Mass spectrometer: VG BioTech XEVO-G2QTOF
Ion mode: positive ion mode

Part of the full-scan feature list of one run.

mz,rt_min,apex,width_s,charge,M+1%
491.218,8.54,2.8e2,3,-,-
498.316,8.54,2.7e2,2,-,-
190.958,8.54,1.7e2,4,-,-
564.410,8.54,1.6e2,3,-,-
182.960,8.54,1.2e2,4,-,-
267.174,8.54,1.7e2,5,-,-
227.200,8.54,1.4e2,5,-,-
163.042,8.55,2.0e2,7,-,-
186.979,8.55,2.5e2,1,-,-
223.987,8.55,1.9e2,4,-,-
564.399,8.55,1.6e2,3,-,-
169.976,8.55,1.5e2,1,-,-
113.017,8.56,2.5e2,2,-,-
148.062,8.56,2.1e2,3,-,-
213.179,8.56,1.4e2,2,-,-
190.955,8.57,1.5e2,2,-,-
354.277,8.57,1.2e2,2,-,-
149.929,8.57,1.6e2,2,-,-
335.194,8.57,1.4e2,2,-,-
142.120,8.58,2.7e2,1,-,-
163.038,8.58,1.9e2,4,-,-
281.244,8.58,1.8e2,2,-,-
353.269,8.58,1.2e2,3,-,-
279.233,8.59,2.4e2,2,-,-
284.912,8.59,1.6e2,2,-,-
186.952,8.59,1.5e2,2,-,-
128.108,8.60,1.3e2,3,-,-
165.980,8.60,1.2e2,2,-,-
142.123,8.60,3.7e2,6,-,-
195.992,8.61,1.6e2,2,-,-
335.200,8.62,1.9e2,2,-,-
153.128,8.62,1.5e2,4,-,-
101.071,8.62,1.2e2,5,-,-
186.956,8.62,1.2e2,1,-,-
469.252,8.63,1.2e2,2,-,-
110.019,8.64,2.6e2,3,-,-
223.988,8.64,1.4e2,1,-,-
160.093,8.65,1.3e2,2,-,-
199.172,8.65,1.2e2,2,-,-
156.990,8.67,2.3e2,6,-,-
153.128,8.67,1.6e2,2,-,-
163.039,8.67,1.6e2,3,-,-
142.118,8.67,2.4e2,4,-,-
476.279,8.67,2.0e2,2,-,-
169.976,8.67,1.7e2,1,-,-
279.231,8.67,4.0e2,7,-,-
469.268,8.67,1.4e2,5,-,-
171.152,8.67,1.2e2,4,-,-
158.961,8.70,2.6e2,6,-,-
94.043,8.70,2.2e2,3,-,-
519.331,8.70,1.8e2,4,-,-
147.930,8.70,1.3e2,3,-,-
295.225,8.70,1.2e2,2,-,-
353.200,8.70,1.2e2,3,-,-
89.505,8.70,1.2e2,3,-,-
91.503,8.71,2.5e2,2,-,-
102.034,8.71,1.8e2,4,-,-
149.928,8.71,1.7e2,3,-,-
163.036,8.71,3.1e2,3,-,-
130.050,8.71,2.2e2,7,-,-
251.195,8.71,1.2e2,1,-,-
94.043,8.72,1.3e2,1,-,-
139.989,8.73,3.0e2,10,-,-
156.992,8.73,2.1e2,3,-,-
186.987,8.73,2.0e2,1,-,-
224.163,8.73,1.2e2,7,-,-
281.252,8.73,1.8e2,1,-,-
335.200,8.73,1.4e2,6,-,-
169.980,8.74,1.2e2,3,-,-
148.060,8.74,3.0e2,1,-,-
163.040,8.74,1.7e2,2,-,-
139.993,8.74,1.5e2,2,-,-
139.985,8.75,2.7e2,3,-,-
149.928,8.75,1.7e2,2,-,-
518.322,8.75,1.4e2,1,-,-
109.522,8.76,1.3e2,1,-,-
297.243,8.76,2.9e2,2,-,-
141.982,8.76,1.9e2,4,-,-
130.053,8.77,2.2e2,1,-,-
184.992,8.77,1.5e2,2,-,-
213.185,8.77,1.2e2,1,-,-
113.016,8.78,3.2e2,4,-,-
142.121,8.78,3.2e2,3,-,-
131.533,8.78,1.6e2,6,-,-
269.209,8.79,1.4e2,2,-,-
140.993,8.79,1.2e2,3,-,-
186.980,8.80,3.0e2,6,-,-
169.975,8.80,1.4e2,1,-,-
110.019,8.80,2.9e2,2,-,-
156.989,8.80,2.2e2,1,-,-
188.952,8.80,1.2e2,1,-,-
132.530,8.80,1.2e2,2,-,-
148.057,8.81,1.5e2,3,-,-
90.503,8.81,3.1e2,1,-,-
163.037,8.81,2.1e2,4,-,-
335.192,8.82,1.9e2,1,-,-
227.201,8.82,1.5e2,3,-,-
101.070,8.82,1.4e2,1,-,-
281.244,8.83,2.0e2,4,-,-
130.049,8.84,2.6e2,4,-,-
149.930,8.84,1.4e2,4,-,-
297.239,8.84,2.1e2,3,-,-
156.991,8.84,1.7e2,4,-,-
190.954,8.84,1.6e2,6,-,-
188.959,8.85,1.8e2,3,-,-
297.245,8.88,2.8e2,3,-,-
141.985,8.88,1.5e2,4,-,-
142.123,8.88,4.0e2,7,-,-
112.519,8.88,3.1e2,4,-,-
163.038,8.88,2.2e2,4,-,-
160.095,8.89,1.2e2,3,-,-
158.960,8.89,2.3e2,6,-,-
91.501,8.90,2.0e2,2,-,-
90.503,8.90,3.2e2,2,-,-
186.987,8.90,1.3e2,3,-,-
190.954,8.90,1.2e2,2,-,-
130.050,8.90,2.8e2,3,-,-
101.072,8.90,1.2e2,5,-,-
147.931,8.91,1.7e2,2,-,-
227.200,8.91,1.3e2,3,-,-
223.989,8.92,1.6e2,2,-,-
90.511,8.92,1.2e2,4,-,-
186.977,8.92,2.8e2,1,-,-
131.531,8.92,1.3e2,2,-,-
139.984,8.92,2.6e2,2,-,-
186.958,8.92,1.4e2,1,-,-
149.932,8.92,1.3e2,3,-,-
182.959,8.92,1.3e2,1,-,-
176.093,8.92,1.2e2,2,-,-
91.506,8.93,1.6e2,3,-,-
190.959,8.94,1.6e2,2,-,-
337.214,8.94,1.2e2,2,-,-
449.116,8.94,1.2e2,2,-,-
148.061,8.94,1.6e2,3,-,-
139.987,8.94,3.5e2,3,-,-
102.033,8.94,1.5e2,2,-,-
277.212,8.95,1.5e2,3,-,-
182.969,8.95,1.2e2,2,-,-
110.020,8.95,2.9e2,2,-,-
99.511,8.95,1.3e2,2,-,-
223.986,8.95,1.2e2,1,-,-
112.518,8.96,3.6e2,5,-,-
297.243,8.96,2.4e2,1,-,-
94.044,8.96,2.0e2,5,-,-
91.502,8.96,2.2e2,1,-,-
130.966,8.96,1.2e2,3,-,-
158.960,8.96,3.2e2,2,-,-
140.994,8.96,1.7e2,3,-,-
141.983,8.97,1.6e2,2,-,-
142.123,8.98,3.7e2,5,-,-
153.127,8.98,1.2e2,3,-,-
131.531,8.99,2.3e2,3,-,-
158.985,8.99,1.3e2,1,-,-
110.019,8.99,2.9e2,1,-,-
114.015,8.99,1.3e2,2,-,-
225.184,8.99,1.2e2,1,-,-
156.987,9.00,1.9e2,1,-,-
241.217,9.00,1.6e2,2,-,-
109.519,9.00,1.2e2,2,-,-
91.503,9.00,1.8e2,3,-,-
131.533,9.01,2.0e2,3,-,-
112.520,9.01,1.9e2,4,-,-
169.977,9.01,1.1e2,5,-,-
141.984,9.02,1.9e2,4,-,-
279.225,9.02,1.7e2,5,-,-
186.983,9.02,2.6e2,5,-,-
284.906,9.02,1.3e2,4,-,-
158.961,9.02,2.5e2,6,-,-
335.201,9.02,2.1e2,4,-,-
223.990,9.02,1.4e2,3,-,-
297.239,9.02,1.4e2,4,-,-
449.107,9.02,1.2e2,3,-,-
102.034,9.05,1.9e2,3,-,-
149.929,9.05,1.7e2,5,-,-
148.065,9.05,1.3e2,3,-,-
113.019,9.06,1.7e2,3,-,-
255.233,9.06,1.2e2,2,-,-
188.956,9.06,1.3e2,7,-,-
163.038,9.07,2.9e2,5,-,-
91.505,9.07,2.2e2,3,-,-
297.239,9.07,1.7e2,1,-,-
182.961,9.07,1.7e2,1,-,-
213.182,9.07,1.4e2,3,-,-
90.502,9.08,2.3e2,2,-,-
139.990,9.08,2.4e2,6,-,-
148.060,9.08,2.0e2,3,-,-
156.991,9.08,1.9e2,2,-,-
186.973,9.08,1.3e2,1,-,-
91.500,9.09,2.1e2,3,-,-
255.227,9.09,1.2e2,2,-,-
279.230,9.09,2.9e2,1,-,-
224.164,9.09,2.1e2,2,-,-
153.124,9.09,1.5e2,1,-,-
113.016,9.10,3.6e2,2,-,-
190.954,9.10,1.1e2,2,-,-
478.304,9.10,4.0e2,3,-,-
110.020,9.10,2.4e2,4,-,-
284.332,9.10,1.5e2,3,-,-
165.982,9.11,1.6e2,1,-,-
142.114,9.12,1.2e2,1,-,-
227.200,9.13,1.2e2,2,-,-
297.237,9.13,1.4e2,4,-,-
188.960,9.14,1.7e2,1,-,-
91.010,9.14,1.4e2,2,-,-
148.064,9.14,1.4e2,3,-,-
223.990,9.14,1.8e2,4,-,-
281.239,9.14,1.3e2,1,-,-
102.034,9.15,1.2e2,2,-,-
213.184,9.15,1.1e2,2,-,-
112.520,9.16,1.7e2,2,-,-
156.991,9.16,1.9e2,2,-,-
113.019,9.16,1.6e2,4,-,-
130.046,9.16,1.8e2,5,-,-
153.132,9.16,1.3e2,8,-,-
200.198,9.17,1.5e2,2,-,-
190.956,9.17,1.5e2,2,-,-
130.049,9.17,1.8e2,2,-,-
186.981,9.18,2.4e2,4,-,-
553.278,9.18,2.0e2,1,-,-
139.988,9.18,3.6e2,2,-,-
113.016,9.18,2.8e2,4,-,-
200.202,9.18,1.8e2,2,-,-
255.230,9.18,1.6e2,2,-,-
104.105,9.18,1.2e2,4,-,-
160.982,9.18,1.2e2,5,-,-
315.195,9.18,1.2e2,3,-,-
91.500,9.19,2.1e2,4,-,-
190.955,9.22,1.4e2,3,-,-
101.070,9.22,1.3e2,3,-,-
223.983,9.23,1.8e2,1,-,-
353.267,9.23,1.6e2,2,-,-
195.993,9.23,1.6e2,1,-,-
281.244,9.24,1.9e2,2,-,-
113.011,9.24,1.3e2,2,-,-
156.986,9.24,1.3e2,1,-,-
176.090,9.24,1.3e2,3,-,-
223.987,9.25,1.9e2,2,-,-
140.993,9.25,1.9e2,6,-,-
91.500,9.25,1.4e2,1,-,-
94.045,9.25,2.6e2,2,-,-
90.508,9.25,1.9e2,3,-,-
112.521,9.26,3.0e2,2,-,-
297.239,9.26,1.4e2,3,-,-
335.193,9.26,1.4e2,2,-,-
156.991,9.26,2.3e2,1,-,-
311.258,9.26,1.3e2,3,-,-
128.109,9.26,1.2e2,1,-,-
188.958,9.27,1.6e2,2,-,-
255.231,9.27,1.6e2,6,-,-
381.069,9.27,1.2e2,2,-,-
284.908,9.27,1.2e2,3,-,-
130.049,9.28,2.7e2,7,-,-
478.311,9.28,1.5e2,1,-,-
148.060,9.29,2.2e2,2,-,-
279.233,9.30,2.6e2,2,-,-
281.252,9.30,1.4e2,2,-,-
149.933,9.30,1.3e2,3,-,-
521.339,9.31,2.7e2,2,1,21
158.961,9.31,2.1e2,7,-,-
141.985,9.31,2.0e2,3,-,-
281.247,9.31,1.6e2,2,-,-
140.992,9.31,1.4e2,1,-,-
128.105,9.31,1.3e2,3,-,-
171.150,9.32,1.4e2,4,-,-
342.296,9.32,1.2e2,2,-,-
186.979,9.32,2.8e2,5,-,-
171.140,9.33,1.4e2,4,-,-
147.929,9.34,1.4e2,1,-,-
99.512,9.34,1.3e2,2,-,-
140.997,9.35,1.5e2,3,-,-
91.502,9.35,2.8e2,6,-,-
223.990,9.35,2.2e2,2,-,-
156.991,9.35,2.2e2,4,-,-
279.228,9.36,3.0e2,3,-,-
227.197,9.36,1.2e2,3,-,-
281.253,9.36,1.9e2,1,-,-
353.267,9.36,1.9e2,3,-,-
190.958,9.39,1.6e2,2,-,-
182.962,9.39,1.2e2,5,-,-
297.243,9.39,2.4e2,2,-,-
94.045,9.39,2.1e2,3,-,-
224.162,9.39,1.6e2,3,-,-
156.994,9.40,1.5e2,4,-,-
255.237,9.41,2.0e2,1,-,-
102.034,9.41,1.2e2,1,-,-
163.038,9.42,2.7e2,1,-,-
141.984,9.42,2.1e2,3,-,-
171.146,9.42,1.3e2,1,-,-
112.519,9.43,2.8e2,5,-,-
147.930,9.43,1.9e2,1,-,-
381.079,9.43,1.2e2,2,-,-
311.257,9.43,1.6e2,1,-,-
158.961,9.44,2.8e2,3,-,-
281.243,9.44,1.9e2,3,-,-
188.959,9.44,1.9e2,2,-,-
195.993,9.45,1.7e2,4,-,-
335.204,9.45,1.2e2,1,-,-
112.522,9.45,1.9e2,2,-,-
128.107,9.45,1.5e2,5,-,-
224.166,9.45,1.2e2,1,-,-
163.041,9.46,1.9e2,3,-,-
101.069,9.46,1.4e2,3,-,-
186.979,9.46,3.4e2,2,-,-
188.956,9.46,1.2e2,3,-,-
153.128,9.46,1.9e2,2,-,-
171.150,9.46,1.2e2,2,-,-
255.230,9.47,2.6e2,4,-,-
91.505,9.48,1.9e2,3,-,-
174.956,9.48,1.4e2,1,-,-
94.043,9.48,1.3e2,2,-,-
165.980,9.48,1.4e2,2,-,-
182.962,9.48,1.4e2,2,-,-
110.019,9.49,2.1e2,7,-,-
160.982,9.49,1.4e2,1,-,-
284.909,9.49,1.3e2,2,-,-
149.931,9.50,2.8e2,2,-,-
113.019,9.50,1.7e2,2,-,-
297.238,9.50,1.5e2,2,-,-
190.953,9.50,1.3e2,2,-,-
223.988,9.50,2.3e2,4,-,-
131.534,9.50,2.6e2,5,-,-
169.974,9.51,1.2e2,3,-,-
132.531,9.51,1.4e2,2,-,-
94.046,9.52,1.6e2,1,-,-
186.982,9.52,3.5e2,6,-,-
171.140,9.52,1.3e2,3,-,-
176.092,9.52,1.2e2,4,-,-
130.049,9.53,2.8e2,3,-,-
188.962,9.53,1.8e2,5,-,-
224.163,9.53,1.7e2,5,-,-
142.121,9.53,3.5e2,4,-,-
297.247,9.53,1.2e2,3,-,-
104.104,9.53,1.2e2,2,-,-
195.998,9.53,1.2e2,4,-,-
156.991,9.54,2.0e2,2,-,-
251.133,9.54,1.2e2,3,-,-
91.502,9.56,3.7e2,3,-,-
158.958,9.56,2.9e2,2,-,-
281.247,9.56,2.8e2,4,-,-
140.994,9.56,1.7e2,4,-,-
110.023,9.56,1.6e2,4,-,-
128.108,9.56,1.3e2,3,-,-
279.230,9.56,2.2e2,8,-,-
255.229,9.56,1.8e2,3,-,-
147.933,9.56,1.8e2,4,-,-
171.149,9.56,1.4e2,3,-,-
281.251,9.56,1.3e2,3,-,-
223.987,9.57,2.0e2,4,-,-
158.965,9.57,1.2e2,3,-,-
134.045,9.57,1.2e2,2,-,-
140.999,9.58,1.3e2,4,-,-
355.414,9.58,1.3e2,2,-,-
110.019,9.58,1.8e2,1,-,-
354.410,9.59,2.9e2,4,-,-
195.992,9.59,1.6e2,1,-,-
311.258,9.59,1.3e2,3,-,-
91.503,9.60,2.7e2,3,-,-
281.245,9.60,1.7e2,1,-,-
101.071,9.60,1.2e2,4,-,-
112.515,9.60,2.0e2,1,-,-
140.992,9.60,1.5e2,2,-,-
156.987,9.61,2.4e2,3,-,-
255.230,9.62,2.4e2,2,-,-
165.981,9.62,1.3e2,3,-,-
158.958,9.62,1.4e2,2,-,-
354.415,9.62,3.0e2,2,-,-
130.050,9.62,2.8e2,3,-,-
156.991,9.62,1.5e2,1,-,-
171.148,9.62,1.4e2,3,-,-
148.059,9.63,2.5e2,2,-,-
186.985,9.63,2.3e2,6,-,-
131.534,9.63,2.8e2,3,-,-
110.021,9.64,1.9e2,2,-,-
94.043,9.64,2.0e2,1,-,-
281.244,9.64,1.6e2,3,-,-
251.140,9.64,1.2e2,4,-,-
114.014,9.64,1.2e2,1,-,-
284.911,9.64,1.5e2,2,-,-
255.227,9.65,2.1e2,2,-,-
255.234,9.66,2.5e2,10,-,-
279.230,9.66,2.4e2,4,-,-
147.076,9.66,1.4e2,3,-,-
255.239,9.66,1.7e2,2,-,-
110.018,9.66,1.4e2,1,-,-
149.928,9.67,1.5e2,2,-,-
190.959,9.67,1.4e2,6,-,-
163.040,9.68,4.0e2,2,-,-
112.518,9.68,3.0e2,3,-,-
142.991,9.68,1.5e2,2,-,-
91.504,9.68,2.6e2,2,-,-
101.070,9.68,1.5e2,1,-,-
188.957,9.69,1.7e2,5,-,-
140.994,9.71,1.4e2,8,-,-
188.956,9.71,2.6e2,2,-,-
185.989,9.71,1.4e2,3,-,-
255.231,9.74,3.8e2,2,-,-
141.986,9.74,2.0e2,4,-,-
354.408,9.75,1.3e2,2,-,-
153.125,9.75,1.2e2,1,-,-
148.059,9.76,3.0e2,1,-,-
